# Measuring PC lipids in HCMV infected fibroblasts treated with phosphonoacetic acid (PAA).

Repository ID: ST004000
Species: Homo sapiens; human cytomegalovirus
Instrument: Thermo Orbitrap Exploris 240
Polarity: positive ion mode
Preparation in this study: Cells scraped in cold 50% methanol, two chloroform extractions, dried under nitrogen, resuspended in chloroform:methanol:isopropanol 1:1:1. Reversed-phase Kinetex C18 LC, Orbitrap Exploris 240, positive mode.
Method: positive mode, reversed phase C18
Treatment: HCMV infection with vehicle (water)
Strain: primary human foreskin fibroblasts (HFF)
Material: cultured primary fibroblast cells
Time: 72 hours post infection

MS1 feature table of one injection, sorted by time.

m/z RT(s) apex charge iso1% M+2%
379.014 5 8.4e4 - - -
350.982 5 7.7e4 - - -
513.842 5 7.1e4 - - -
513.842 16 7.2e4 - - -
350.982 16 7.0e4 - - -
513.842 40 1.2e5 - - -
485.811 40 9.1e4 - - -
471.796 40 8.6e4 - - -
513.842 54 4.9e5 - - -
485.811 54 2.7e5 - - -
471.796 54 1.7e5 - - -
350.982 54 1.5e5 - - -
467.837 54 1.3e5 - - -
453.784 54 1.2e5 - - -
379.014 54 1.1e5 - - -
470.811 54 1.0e5 - - -
439.806 54 7.8e4 - - -
513.842 65 1.6e5 1 11 -
350.982 65 9.6e4 - - -
485.811 65 8.0e4 - - -
379.014 65 7.3e4 - - -
370.741 89 9.0e4 - - -
747.755 90 1.4e5 - - -
766.615 90 1.3e5 - - -
745.758 90 1.2e5 - - -
773.493 90 1.1e5 - - -
773.568 90 6.8e4 - - -
768.612 90 6.6e4 - - -
954.321 90 6.6e4 - - -
782.442 91 3.1e5 - - -
757.666 91 2.7e5 - - -
772.532 91 2.7e5 - - -
764.618 91 2.7e5 - - -
760.624 91 2.6e5 - - -
780.445 91 2.6e5 - - -
765.579 91 2.5e5 - - -
770.535 91 2.4e5 - - -
775.490 91 2.4e5 - - -
769.573 91 2.3e5 - - -
779.484 91 2.1e5 - - -
750.713 91 1.9e5 - - -
754.707 91 1.7e5 - - -
258.818 91 1.4e5 - - -
1308.064 91 1.3e5 - - -
778.448 91 1.2e5 - - -
840.401 91 1.2e5 - - -
749.752 91 1.2e5 - - -
781.481 91 1.1e5 - - -
756.704 91 1.0e5 - - -
490.652 91 1.0e5 - - -
838.404 91 9.6e4 - - -
1016.275 91 8.8e4 - - -
788.434 91 7.6e4 - - -
1296.157 91 6.8e4 - - -
1283.288 91 6.6e4 - - -
767.576 92 3.2e5 - - -
777.487 92 2.5e5 - - -
774.529 92 2.1e5 - - -
758.627 92 1.5e5 - - -
430.697 92 1.4e5 - - -
761.659 92 1.3e5 - - -
900.357 92 1.1e5 - - -
488.655 92 9.1e4 - - -
960.312 92 8.3e4 - - -
1298.155 92 7.4e4 - - -
1288.244 92 7.4e4 - - -
1303.109 92 7.1e4 - - -
312.782 92 6.8e4 - - -
1014.277 92 6.7e4 - - -
784.440 93 2.5e5 - - -
254.824 93 1.9e5 - - -
798.417 93 1.4e5 - - -
374.735 93 1.4e5 - - -
776.526 93 1.2e5 - - -
492.649 93 8.0e4 - - -
1293.198 93 6.8e4 - - -
548.611 93 6.5e4 - - -
762.621 94 3.1e5 - - -
759.663 94 2.9e5 - - -
755.669 94 2.3e5 - - -
752.710 94 2.2e5 - - -
771.570 94 1.5e5 - - -
786.437 94 1.5e5 - - -
753.671 94 1.3e5 - - -
956.319 94 1.1e5 - - -
958.315 94 1.0e5 - - -
842.398 94 9.9e4 - - -
1306.068 94 9.6e4 - - -
898.360 94 9.5e4 - - -
844.395 94 8.8e4 - - -
763.657 94 8.4e4 - - -
1305.107 94 8.1e4 - - -
802.411 94 8.1e4 - - -
434.691 94 8.0e4 - - -
783.478 94 6.6e4 - - -
751.749 94 6.5e4 - - -
256.821 95 2.4e5 - - -
220.118 95 2.2e5 - - -
372.738 95 1.7e5 - - -
763.582 95 1.5e5 - - -
793.461 95 1.4e5 - - -
432.694 95 1.4e5 - - -
768.538 95 1.2e5 - - -
314.779 95 1.2e5 - - -
795.458 95 1.1e5 - - -
786.508 95 1.0e5 - - -
1310.061 95 1.0e5 - - -
785.548 95 9.8e4 - - -
1301.114 95 8.2e4 - - -
1312.059 95 7.8e4 - - -
316.776 95 7.5e4 - - -
794.423 95 7.2e4 - - -
283.175 95 6.9e4 - - -
1304.072 95 6.9e4 - - -
775.637 95 6.9e4 - - -
241.222 95 6.8e4 - - -
335.106 96 3.7e5 1 18 -
239.225 96 2.0e5 - - -
800.414 96 1.3e5 - - -
796.420 96 1.2e5 - - -
783.550 96 1.2e5 - - -
748.716 96 1.0e5 - - -
239.149 96 9.8e4 - - -
773.639 96 9.3e4 - - -
781.553 98 1.3e5 - - -
388.712 98 8.0e4 - - -
856.375 98 6.8e4 - - -
450.358 99 7.1e5 1 37 -
338.342 99 6.4e5 - - -
464.373 99 5.4e5 1 28 -
356.280 99 3.9e5 1 23 -
493.408 99 3.9e5 - - -
273.167 99 3.6e5 1 18 -
350.982 99 3.0e5 - - -
429.240 99 2.2e5 1 41 -
435.322 99 2.0e5 - - -
251.185 99 1.5e5 - - -
280.162 99 1.3e5 - - -
626.054 99 8.8e4 - - -
403.233 99 7.9e4 - - -
243.120 99 7.8e4 - - -
283.263 99 7.3e4 - - -
310.231 99 7.3e4 - - -
215.125 101 1.2e5 - - -
370.295 101 8.1e4 - - -
442.068 102 7.0e4 - - -
431.095 103 4.2e5 1 30 -
336.953 103 1.2e5 - - -
780.592 104 9.1e4 - - -
797.455 104 6.6e4 - - -
790.503 105 1.0e5 - - -
226.180 106 1.3e5 - - -
788.506 106 1.3e5 - - -
778.595 106 1.0e5 - - -
791.464 106 9.8e4 - - -
307.154 106 7.6e4 - - -
814.390 106 7.3e4 - - -
776.598 107 9.3e4 - - -
309.127 107 8.8e4 - - -
771.643 109 8.0e4 - - -
295.064 110 6.6e4 - - -
450.137 111 1.1e5 - - -
261.110 112 9.6e4 - - -
407.031 116 1.7e5 - - -
274.274 116 1.2e5 - - -
233.032 116 9.0e4 - - -
474.094 116 8.8e4 - - -
203.004 117 3.1e5 - - -
225.196 117 2.5e5 - - -
277.180 117 2.2e5 - - -
425.042 117 1.8e5 1 31 -
218.019 117 1.1e5 1 24 -
576.108 117 1.1e5 - - -
421.047 117 9.4e4 - - -
259.066 117 8.8e4 - - -
562.092 117 8.7e4 - - -
501.383 117 7.0e4 - - -
686.112 117 6.6e4 - - -
245.051 118 4.5e5 - - -
364.984 118 2.2e5 1 23 -
485.008 118 1.4e5 1 36 -
327.008 118 1.4e5 - - -
470.993 118 1.2e5 1 35 -
221.117 118 1.1e5 - - -
411.026 118 1.1e5 - - -
558.188 118 1.0e5 - - -
335.185 118 9.3e4 - - -
548.077 118 9.2e4 1 49 -
295.190 118 8.2e4 - - -
207.102 118 8.1e4 - - -
274.142 118 8.1e4 - - -
215.021 118 7.2e4 - - -
227.040 119 4.0e5 - - -
332.958 119 2.2e5 1 19 13
393.016 119 2.1e5 1 27 22
275.007 119 1.7e5 - - -
346.974 119 1.7e5 1 23 -
396.117 119 1.4e5 - - -
594.119 119 1.4e5 1 39 -
367.132 119 1.1e5 - - -
